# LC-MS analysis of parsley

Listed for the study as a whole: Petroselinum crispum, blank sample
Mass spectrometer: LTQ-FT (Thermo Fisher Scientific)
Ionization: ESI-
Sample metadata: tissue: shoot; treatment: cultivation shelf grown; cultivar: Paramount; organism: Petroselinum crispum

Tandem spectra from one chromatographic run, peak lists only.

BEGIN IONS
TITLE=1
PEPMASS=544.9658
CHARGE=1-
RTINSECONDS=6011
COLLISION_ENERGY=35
481.117 100
END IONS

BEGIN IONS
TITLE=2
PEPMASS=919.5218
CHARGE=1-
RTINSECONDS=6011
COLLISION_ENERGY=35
413.330 8
431.347 7
487.401 9
505.417 15
755.592 6
773.596 100
END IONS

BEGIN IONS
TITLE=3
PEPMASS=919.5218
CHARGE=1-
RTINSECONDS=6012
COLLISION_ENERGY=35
413.336 5
431.381 10
487.377 11
488.387 3
505.415 19
506.424 5
755.563 5
756.527 2
773.544 100
774.516 38
END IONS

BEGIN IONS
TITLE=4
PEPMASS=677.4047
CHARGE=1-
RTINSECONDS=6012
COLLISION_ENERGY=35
383.045 13
555.367 66
573.277 46
613.435 76
631.381 100
633.688 18
637.692 14
641.736 13
659.435 47
660.054 32
END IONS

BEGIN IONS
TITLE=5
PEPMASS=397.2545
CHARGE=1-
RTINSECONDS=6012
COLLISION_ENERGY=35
325.343 34
335.161 19
339.315 20
343.364 65
353.250 100
354.243 12
359.066 15
369.413 13
378.341 20
379.261 68
END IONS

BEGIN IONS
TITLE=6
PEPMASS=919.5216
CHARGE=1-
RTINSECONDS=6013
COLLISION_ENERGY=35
413.360 5
431.317 10
487.419 11
505.374 17
755.629 6
773.520 100
END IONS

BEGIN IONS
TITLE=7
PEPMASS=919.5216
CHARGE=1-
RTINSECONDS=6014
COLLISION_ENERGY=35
413.352 8
431.336 11
487.369 10
488.467 6
505.425 26
506.533 9
755.565 6
756.635 4
773.581 100
774.578 75
END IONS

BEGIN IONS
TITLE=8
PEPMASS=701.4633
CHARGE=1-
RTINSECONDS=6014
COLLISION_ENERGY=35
285.240 16
413.474 8
447.337 21
449.270 7
555.478 100
655.422 14
683.597 71
684.669 41
685.707 47
686.680 29
END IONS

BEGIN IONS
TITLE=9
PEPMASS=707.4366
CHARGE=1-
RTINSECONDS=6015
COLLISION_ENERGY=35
211.186 57
212.231 18
253.163 13
277.346 100
278.341 48
429.280 56
447.351 38
448.359 10
513.211 13
689.683 13
END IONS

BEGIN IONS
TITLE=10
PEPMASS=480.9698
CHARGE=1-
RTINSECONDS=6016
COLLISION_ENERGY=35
168.979 28
219.029 21
231.026 8
281.062 100
282.157 6
331.150 70
332.055 5
435.486 3
449.354 4
463.243 7
END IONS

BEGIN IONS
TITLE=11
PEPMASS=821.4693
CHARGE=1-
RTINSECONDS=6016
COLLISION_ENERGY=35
277.157 13
289.310 3
677.614 4
757.405 9
774.470 12
775.417 100
776.984 6
785.650 4
802.698 8
803.625 8
END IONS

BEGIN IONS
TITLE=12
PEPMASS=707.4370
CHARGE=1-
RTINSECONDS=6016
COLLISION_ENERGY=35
211.196 69
277.268 100
278.326 42
429.313 45
430.304 15
447.257 50
448.307 24
513.136 21
689.644 20
690.589 15
END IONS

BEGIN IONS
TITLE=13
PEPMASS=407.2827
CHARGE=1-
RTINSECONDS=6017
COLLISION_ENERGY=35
389.319 100
END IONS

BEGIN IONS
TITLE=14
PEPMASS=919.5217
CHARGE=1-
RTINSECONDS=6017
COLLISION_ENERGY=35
431.337 4
432.374 5
487.364 7
488.402 7
505.390 19
506.395 19
756.653 6
773.986 50
774.628 100
775.619 47
END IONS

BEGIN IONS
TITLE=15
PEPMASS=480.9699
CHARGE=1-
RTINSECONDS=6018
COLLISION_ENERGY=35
169.032 24
219.050 17
230.940 5
263.274 3
281.027 100
331.135 79
419.284 2
434.390 8
449.230 3
463.421 4
END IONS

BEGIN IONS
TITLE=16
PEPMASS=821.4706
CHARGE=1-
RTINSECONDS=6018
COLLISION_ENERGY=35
261.255 3
277.207 10
445.192 3
677.169 4
695.611 2
757.354 8
774.807 24
775.417 100
802.410 2
803.608 5
END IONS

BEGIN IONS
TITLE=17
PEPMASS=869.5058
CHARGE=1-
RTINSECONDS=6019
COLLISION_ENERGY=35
351.002 10
505.500 12
597.408 11
599.213 14
718.655 14
825.453 84
833.323 11
850.532 50
851.438 100
852.611 55
END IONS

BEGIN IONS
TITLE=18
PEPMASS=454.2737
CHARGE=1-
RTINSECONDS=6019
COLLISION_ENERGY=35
407.226 4
408.319 100
435.367 3
436.300 5
END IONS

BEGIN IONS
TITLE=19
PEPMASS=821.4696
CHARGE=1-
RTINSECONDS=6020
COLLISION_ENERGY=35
261.156 3
277.216 9
677.297 4
757.330 6
774.740 7
775.376 100
776.397 32
786.624 11
803.725 5
804.624 6
END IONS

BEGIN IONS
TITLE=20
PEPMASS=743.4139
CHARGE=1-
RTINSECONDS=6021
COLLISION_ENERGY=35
211.141 6
277.213 19
412.219 25
413.407 10
429.369 5
447.369 5
507.305 38
513.358 5
707.239 100
725.472 9
END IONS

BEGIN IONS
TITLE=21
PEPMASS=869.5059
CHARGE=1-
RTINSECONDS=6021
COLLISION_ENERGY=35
296.357 11
597.418 35
598.305 16
807.773 10
822.716 17
825.531 80
837.386 10
850.495 100
851.541 65
852.627 70
END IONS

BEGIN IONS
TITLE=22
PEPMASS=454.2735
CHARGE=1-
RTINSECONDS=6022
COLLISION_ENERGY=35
408.366 100
435.396 4
436.105 5
END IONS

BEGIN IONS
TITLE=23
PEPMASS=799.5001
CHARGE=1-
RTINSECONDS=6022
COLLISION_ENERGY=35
267.300 3
311.310 9
413.361 45
431.396 22
487.392 80
505.458 100
639.602 2
707.433 8
725.616 25
753.569 4
END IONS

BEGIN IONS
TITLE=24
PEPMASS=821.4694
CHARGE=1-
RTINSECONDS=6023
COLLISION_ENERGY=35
261.233 4
445.337 4
513.159 3
677.485 6
757.170 5
758.243 9
775.336 100
776.358 53
786.763 11
804.451 6
END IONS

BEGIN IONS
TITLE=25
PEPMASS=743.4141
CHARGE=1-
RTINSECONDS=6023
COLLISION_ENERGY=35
211.042 4
277.310 16
412.373 33
413.433 18
507.408 39
512.891 6
597.610 6
707.276 100
724.688 9
725.602 8
END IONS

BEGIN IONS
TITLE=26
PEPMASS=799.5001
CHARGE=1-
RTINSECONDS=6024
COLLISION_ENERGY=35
311.193 7
345.374 5
413.401 45
431.459 33
487.437 81
505.396 100
639.566 3
707.338 14
725.553 36
781.490 3
END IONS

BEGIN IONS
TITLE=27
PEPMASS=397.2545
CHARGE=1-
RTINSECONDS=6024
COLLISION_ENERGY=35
263.050 10
279.195 14
311.128 12
325.404 49
343.379 70
353.281 38
355.217 9
359.107 12
361.376 10
379.327 100
END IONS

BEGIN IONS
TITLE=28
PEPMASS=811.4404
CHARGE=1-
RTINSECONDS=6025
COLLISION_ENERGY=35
249.289 9
452.731 14
532.263 14
588.620 12
710.289 21
764.807 42
765.674 13
775.268 100
792.564 14
793.479 35
END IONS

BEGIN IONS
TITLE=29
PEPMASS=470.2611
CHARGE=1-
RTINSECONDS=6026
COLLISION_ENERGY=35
187.087 3
378.430 6
407.675 9
425.714 4
426.328 100
427.199 3
451.406 47
452.389 23
453.322 7
454.823 13
END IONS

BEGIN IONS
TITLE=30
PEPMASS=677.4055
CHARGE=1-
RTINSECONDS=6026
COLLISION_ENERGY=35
255.293 14
556.226 48
574.498 17
613.707 24
614.459 26
616.976 11
632.334 100
646.773 13
660.246 42
660.963 10
END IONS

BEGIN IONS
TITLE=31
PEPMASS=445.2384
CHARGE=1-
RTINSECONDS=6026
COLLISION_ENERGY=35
381.080 100
383.150 7
388.374 12
389.241 9
401.260 20
407.323 18
409.430 25
426.172 13
427.310 20
428.451 10
END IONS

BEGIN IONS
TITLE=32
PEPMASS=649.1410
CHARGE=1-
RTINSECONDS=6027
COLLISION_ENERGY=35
502.359 18
559.531 13
588.420 24
593.675 29
594.609 100
595.489 22
605.420 80
610.354 13
630.234 21
631.510 66
END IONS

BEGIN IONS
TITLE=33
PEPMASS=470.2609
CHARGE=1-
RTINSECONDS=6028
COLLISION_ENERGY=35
395.191 6
396.323 8
407.484 4
411.474 5
426.249 100
442.339 6
451.415 54
452.411 36
453.394 10
455.182 5
END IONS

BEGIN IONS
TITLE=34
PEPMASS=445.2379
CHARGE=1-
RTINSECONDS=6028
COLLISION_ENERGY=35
333.330 6
381.013 100
388.287 11
389.474 6
390.331 13
401.239 10
407.287 12
409.346 10
415.491 8
427.418 8
END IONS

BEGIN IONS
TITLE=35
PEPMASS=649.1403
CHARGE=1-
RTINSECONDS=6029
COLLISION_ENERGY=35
563.691 19
565.555 27
581.785 15
593.478 36
594.536 100
595.560 60
605.298 91
612.304 22
630.997 15
631.708 50
END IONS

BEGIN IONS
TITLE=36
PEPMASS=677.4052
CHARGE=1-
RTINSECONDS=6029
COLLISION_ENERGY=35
190.245 11
339.359 10
554.673 17
556.441 11
574.532 13
614.334 44
615.668 11
632.314 100
633.830 16
659.855 15
END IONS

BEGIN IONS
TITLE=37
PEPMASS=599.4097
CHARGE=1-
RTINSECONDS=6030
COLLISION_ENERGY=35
285.088 7
327.337 13
439.391 5
523.411 5
541.121 7
555.327 8
563.385 83
581.468 100
583.377 11
597.637 5
END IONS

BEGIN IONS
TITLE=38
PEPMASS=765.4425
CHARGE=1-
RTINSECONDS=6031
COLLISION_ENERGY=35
513.362 4
718.757 7
719.449 100
729.756 2
747.494 6
END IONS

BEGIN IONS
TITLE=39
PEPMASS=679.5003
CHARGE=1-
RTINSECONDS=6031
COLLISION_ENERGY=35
271.218 67
277.232 11
605.293 10
615.349 5
625.642 7
629.417 6
633.195 17
635.262 100
643.766 9
661.745 11
END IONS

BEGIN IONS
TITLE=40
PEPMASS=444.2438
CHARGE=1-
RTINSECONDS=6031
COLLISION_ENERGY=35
354.227 20
383.461 14
384.843 12
387.330 100
388.398 55
398.292 13
399.445 28
408.476 30
425.435 38
426.406 27
END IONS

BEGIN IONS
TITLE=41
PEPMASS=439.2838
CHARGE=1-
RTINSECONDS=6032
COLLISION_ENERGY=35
321.388 36
322.119 17
330.994 30
354.077 19
358.704 16
367.423 37
383.299 15
393.345 46
395.389 19
421.178 100
END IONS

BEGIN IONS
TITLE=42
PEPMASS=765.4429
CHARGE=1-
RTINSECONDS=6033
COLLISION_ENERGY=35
719.294 100
747.009 5
END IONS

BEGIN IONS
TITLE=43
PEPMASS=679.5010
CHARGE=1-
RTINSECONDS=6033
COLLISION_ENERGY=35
225.230 8
271.217 87
277.254 7
605.432 8
616.709 3
632.934 4
633.536 5
635.247 100
643.425 5
661.104 19
END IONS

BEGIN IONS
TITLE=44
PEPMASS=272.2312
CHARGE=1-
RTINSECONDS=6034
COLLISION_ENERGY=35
225.237 56
226.221 100
254.255 3
END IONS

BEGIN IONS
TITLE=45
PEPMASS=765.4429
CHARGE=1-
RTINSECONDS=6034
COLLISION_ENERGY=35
514.401 3
566.528 2
719.845 35
720.483 100
730.613 3
748.675 3
END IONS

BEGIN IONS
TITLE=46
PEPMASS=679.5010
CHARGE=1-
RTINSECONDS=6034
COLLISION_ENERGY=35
271.337 100
272.237 58
331.053 14
444.160 12
608.393 15
636.223 47
636.967 11
644.675 12
646.696 15
662.534 38
END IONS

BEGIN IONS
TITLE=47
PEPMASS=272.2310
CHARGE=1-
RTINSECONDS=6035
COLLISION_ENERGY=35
225.211 100
226.233 92
253.246 3
254.294 4
END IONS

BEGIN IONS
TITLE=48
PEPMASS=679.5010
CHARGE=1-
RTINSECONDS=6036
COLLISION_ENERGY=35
225.172 16
271.332 100
347.992 10
432.347 10
556.225 10
605.981 11
634.095 14
636.311 94
662.249 26
663.022 14
END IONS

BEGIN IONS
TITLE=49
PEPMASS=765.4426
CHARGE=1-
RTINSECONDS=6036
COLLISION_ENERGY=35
720.388 100
728.505 3
729.678 3
730.465 2
748.093 2
748.763 4
END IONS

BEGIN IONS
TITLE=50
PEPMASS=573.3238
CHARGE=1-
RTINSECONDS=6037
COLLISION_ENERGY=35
519.496 100
529.218 8
555.539 6
END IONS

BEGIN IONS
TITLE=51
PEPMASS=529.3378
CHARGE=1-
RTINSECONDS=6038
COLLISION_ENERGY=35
283.047 7
375.445 5
443.247 9
451.063 6
485.185 6
485.789 5
493.407 7
501.612 6
511.302 100
512.351 22
END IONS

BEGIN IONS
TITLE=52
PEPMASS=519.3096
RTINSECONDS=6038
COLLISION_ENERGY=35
265.133 10
266.210 3
463.507 6
465.501 12
475.469 39
476.457 14
501.485 100
502.554 32
503.497 38
504.498 19
END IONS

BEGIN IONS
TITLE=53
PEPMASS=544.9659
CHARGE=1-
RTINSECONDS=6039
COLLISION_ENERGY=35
269.208 6
473.388 5
481.205 15
482.097 100
491.564 5
499.352 5
500.246 11
501.356 21
502.172 10
527.418 17
END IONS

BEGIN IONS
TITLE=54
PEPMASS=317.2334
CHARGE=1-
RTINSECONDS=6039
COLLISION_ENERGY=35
233.014 13
247.200 3
255.115 11
261.087 3
273.240 11
281.228 9
283.071 3
286.292 3
289.230 2
299.245 100
END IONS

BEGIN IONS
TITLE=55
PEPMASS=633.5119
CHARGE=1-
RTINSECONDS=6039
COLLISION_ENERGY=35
237.939 6
395.100 4
399.755 6
549.407 7
559.933 10
579.065 8
597.389 100
605.068 5
615.354 13
616.259 30
END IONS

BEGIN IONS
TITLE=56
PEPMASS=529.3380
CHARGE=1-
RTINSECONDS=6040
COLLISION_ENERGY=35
239.955 8
242.231 6
443.530 8
448.869 9
475.277 12
479.352 7
485.478 16
511.363 100
512.489 16
522.455 8
END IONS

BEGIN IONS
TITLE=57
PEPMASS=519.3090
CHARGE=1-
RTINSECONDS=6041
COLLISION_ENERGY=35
265.057 19
463.438 9
465.284 11
475.404 52
476.492 15
477.722 2
501.452 100
502.490 27
503.427 58
504.505 17
END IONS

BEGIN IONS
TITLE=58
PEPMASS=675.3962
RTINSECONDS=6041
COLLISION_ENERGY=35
255.277 100
396.430 16
478.486 9
603.591 10
615.596 16
621.180 12
629.746 10
631.457 30
657.406 51
658.036 9
END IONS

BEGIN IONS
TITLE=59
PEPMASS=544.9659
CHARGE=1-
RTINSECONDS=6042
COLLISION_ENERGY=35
241.152 7
482.116 100
499.156 7
500.335 12
501.459 33
502.493 12
503.554 9
507.235 8
527.426 11
529.371 6
END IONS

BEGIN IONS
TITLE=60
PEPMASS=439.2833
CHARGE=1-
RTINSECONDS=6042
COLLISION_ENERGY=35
237.041 9
335.188 19
351.366 12
355.205 12
367.432 10
377.278 23
379.464 21
395.377 43
399.475 9
421.319 100
END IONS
